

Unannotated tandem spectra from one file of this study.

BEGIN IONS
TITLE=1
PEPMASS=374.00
324.0000 7
235.0000 24
146.0000 100
END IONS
